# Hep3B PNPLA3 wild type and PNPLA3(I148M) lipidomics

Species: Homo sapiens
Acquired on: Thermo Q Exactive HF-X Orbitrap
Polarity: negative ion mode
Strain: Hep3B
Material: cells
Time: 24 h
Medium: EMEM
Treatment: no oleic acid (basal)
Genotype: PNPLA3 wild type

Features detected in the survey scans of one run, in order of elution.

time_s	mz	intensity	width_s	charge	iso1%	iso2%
532	866.556	8.8e4	13	1	61	-
532	899.563	5.4e4	15	-	-	-
533	955.492	2.1e5	12	-	-	-
533	210.969	5.8e4	101	-	-	-
533	744.594	4.4e4	19	-	-	-
533	215.092	4.0e4	9	-	-	-
533	204.884	3.8e4	8	-	-	-
534	829.592	1.1e5	11	-	-	-
534	816.607	1.0e5	17	-	-	-
534	1023.479	9.2e4	14	1	99	-
534	1091.467	8.1e4	9	-	-	-
534	1017.463	5.8e4	9	-	-	-
534	204.970	4.0e4	28	-	-	-
535	743.487	2.7e5	6	1	58	-
535	904.600	1.7e5	7	1	44	-
535	794.555	1.4e5	10	-	-	-
535	898.560	9.4e4	13	-	-	-
535	861.593	9.0e4	11	-	-	-
535	840.621	6.7e4	21	-	-	-
535	682.619	5.2e4	16	-	-	-
535	849.494	4.4e4	10	-	-	-
535	283.191	4.2e4	10	-	-	-
535	1495.056	4.2e4	5	-	-	-
535	1641.041	4.2e4	4	-	-	-
536	749.602	3.1e5	16	1	41	16
536	922.560	1.4e5	11	1	58	-
536	244.985	1.4e5	104	-	-	-
536	407.168	1.2e5	24	-	-	-
536	895.549	1.0e5	5	-	-	-
536	239.092	6.1e4	8	-	-	-
536	812.724	6.1e4	6	-	-	-
536	535.055	5.8e4	11	-	-	-
536	756.518	5.7e4	24	-	-	-
536	430.069	5.4e4	36	-	-	-
536	215.128	4.7e4	30	-	-	-
537	811.582	2.1e5	17	1	56	-
537	473.282	1.1e5	12	-	-	-
537	956.497	1.0e5	12	-	-	-
537	841.628	1.0e5	16	1	43	-
537	344.979	7.6e4	21	-	-	-
537	830.594	7.3e4	18	-	-	-
537	236.105	5.7e4	16	-	-	-
537	664.419	5.0e4	10	-	-	-
537	294.179	4.5e4	20	-	-	-
537	481.462	4.1e4	8	-	-	-
538	620.451	2.5e5	8	1	46	-
538	787.522	2.5e5	13	1	48	13
538	843.503	2.2e5	5	1	44	-
538	766.524	9.3e4	15	-	-	-
538	858.523	8.6e4	8	-	-	-
538	204.940	5.2e4	32	-	-	-
538	818.499	4.3e4	5	-	-	-
539	552.463	1.4e5	7	-	-	-
539	1257.732	1.2e5	5	1	68	-
539	760.514	1.1e5	15	1	47	-
539	297.243	4.6e4	15	-	-	-
540	956.562	2.3e5	7	1	52	-
540	660.516	2.0e5	12	1	25	-
540	227.981	3.7e4	5	-	-	-
541	826.531	5.3e4	9	-	-	-
541	348.954	4.4e4	10	-	-	-
542	758.542	7.0e4	8	1	56	-
542	359.071	5.8e4	48	-	-	-
542	730.467	5.2e4	14	-	-	-
543	834.507	9.9e4	8	1	65	-
543	843.557	5.8e4	10	-	-	-
543	691.555	4.9e4	7	-	-	-
544	770.574	3.5e5	34	-	-	-
544	813.492	6.6e4	9	-	-	-
544	781.522	3.8e4	8	-	-	-
544	326.187	3.8e4	9	-	-	-
545	958.504	4.8e4	9	-	-	-
546	806.497	2.1e5	12	1	51	-
546	775.617	5.1e4	14	-	-	-
547	890.517	1.6e5	12	-	-	-
547	762.504	1.2e5	5	-	-	-
547	378.918	5.6e4	17	-	-	-
547	210.884	4.5e4	35	-	-	-
547	387.102	4.3e4	10	-	-	-
548	383.353	5.0e4	14	-	-	-
549	722.573	1.2e5	11	-	-	-
549	771.577	1.1e5	32	-	-	-
549	988.429	5.0e4	6	-	-	-
549	891.520	8.9e4	11	-	-	-
549	767.487	8.3e4	6	-	-	-
549	207.088	7.6e4	65	-	-	-
549	1399.994	7.0e4	8	1	81	-
549	920.442	6.1e4	12	-	-	-
549	242.176	4.9e4	15	-	-	-
549	870.582	4.4e4	10	-	-	-
549	703.590	3.8e4	9	-	-	-
550	1151.705	2.6e5	6	1	86	-
550	858.473	1.7e5	14	1	51	-
550	750.605	9.7e4	35	-	-	-
550	722.850	6.8e4	10	-	-	-
550	664.483	6.7e4	9	-	-	-
550	716.870	5.6e4	7	-	-	-
550	728.192	5.0e4	10	-	-	-
550	269.212	4.0e4	12	-	-	-
551	701.584	3.1e5	32	-	-	-
551	796.591	1.3e5	18	-	-	-
551	926.460	9.4e4	13	1	53	-
551	815.544	8.2e4	9	-	-	-
551	722.146	5.8e4	10	-	-	-
551	722.864	4.9e4	10	-	-	-
551	229.144	3.9e4	22	-	-	-
551	226.966	3.7e4	15	-	-	-
552	1423.048	1.2e5	6	1	69	-
552	875.508	9.3e4	9	-	-	-
552	280.983	7.1e4	40	-	-	-
552	302.830	6.3e4	34	-	-	-
552	994.447	5.6e4	9	-	-	-
552	728.603	4.9e4	15	-	-	-
552	285.207	4.6e4	17	-	-	-
552	682.618	4.4e4	6	-	-	-
552	304.914	4.2e4	19	-	-	-
552	860.535	4.2e4	8	-	-	-
553	792.539	8.2e4	18	-	-	-
553	745.928	6.3e4	6	-	-	-
553	684.461	5.9e4	4	-	-	-
553	712.469	5.8e4	9	-	-	-
553	724.542	5.6e4	11	-	-	-
553	943.495	5.3e4	9	-	-	-
554	663.480	2.1e5	12	-	-	-
554	702.587	2.0e5	39	-	-	-
554	749.598	1.9e5	27	-	-	-
554	214.407	1.5e5	6	-	-	-
554	784.518	7.9e4	11	-	-	-
554	852.455	7.9e4	18	-	-	-
554	844.570	7.9e4	14	1	71	-
554	1017.500	7.5e4	3	-	-	-
554	870.451	4.6e4	4	-	-	-
554	243.160	4.1e4	4	-	-	-
555	795.587	2.0e5	50	-	-	-
555	802.464	1.9e5	5	1	58	-
555	769.505	1.8e5	9	1	56	-
555	794.555	8.6e4	12	-	-	-
556	916.532	1.3e5	15	-	-	-
556	716.531	1.3e5	9	1	60	-
556	788.525	9.4e4	12	-	-	-
556	900.566	9.4e4	11	-	-	-
556	311.223	6.4e4	18	-	-	-
556	791.613	6.0e4	39	-	-	-
556	239.092	6.0e4	5	-	-	-
556	227.092	4.5e4	13	-	-	-
557	868.570	1.5e5	12	1	53	-
557	984.519	6.0e4	10	-	-	-
558	214.412	1.2e5	6	-	-	-
558	1449.062	5.2e4	5	-	-	-
558	634.445	2.0e5	9	1	39	-
558	657.499	1.1e5	7	-	-	-
559	899.564	2.9e5	11	-	-	-
559	804.519	1.8e5	13	1	56	-
559	946.458	7.8e4	7	-	-	-
560	1054.653	2.8e5	6	1	57	-
560	678.471	1.1e5	16	1	55	-
560	952.476	9.6e4	6	-	-	-
561	884.487	1.8e5	19	1	45	-
561	481.462	4.4e4	5	-	-	-
561	236.930	4.2e4	6	-	-	-
562	797.534	2.6e5	11	-	-	-
562	1452.025	8.3e4	18	1	78	-
562	756.481	8.0e4	20	-	-	-
562	917.536	6.7e4	8	-	-	-
563	831.503	2.4e5	6	1	54	-
563	590.419	6.8e4	9	-	-	-
564	1287.742	2.8e5	6	1	63	-
564	1464.005	1.1e5	5	1	69	-
564	841.628	9.1e4	16	-	-	-
564	831.647	6.1e4	7	-	-	-
564	964.454	5.6e4	6	-	-	-
565	810.506	2.2e5	4	1	70	-
565	1585.031	9.3e4	6	1	99	-
565	860.591	9.1e4	10	-	-	-
565	411.384	7.4e4	40	-	-	-
565	1011.478	6.8e4	7	-	-	-
565	748.140	6.8e4	13	-	-	-
565	302.832	6.4e4	11	-	-	-
565	203.060	5.9e4	48	-	-	-
565	694.503	5.6e4	10	-	-	-
565	212.910	5.4e4	19	-	-	-
565	1241.738	5.3e4	6	-	-	-
566	689.495	2.4e5	17	1	31	-
566	1017.493	1.5e5	5	1	63	-
566	896.467	1.3e5	7	1	67	-
566	742.581	6.0e4	14	-	-	-
566	297.162	5.6e4	6	-	-	-
566	269.212	3.9e4	6	-	-	-
566	221.154	6.5e4	26	-	-	-
567	214.408	1.6e5	11	-	-	-
567	924.576	1.5e5	12	1	63	-
567	918.545	5.7e4	8	-	-	-
567	229.144	4.0e4	10	-	-	-
568	837.548	2.4e5	13	-	-	-
568	866.516	2.3e5	12	1	55	-
568	742.548	2.0e5	9	1	32	-
568	754.504	1.3e5	7	-	-	-
568	1043.508	7.8e4	5	-	-	-
568	239.128	4.2e4	6	-	-	-
569	975.521	1.8e5	10	1	48	-
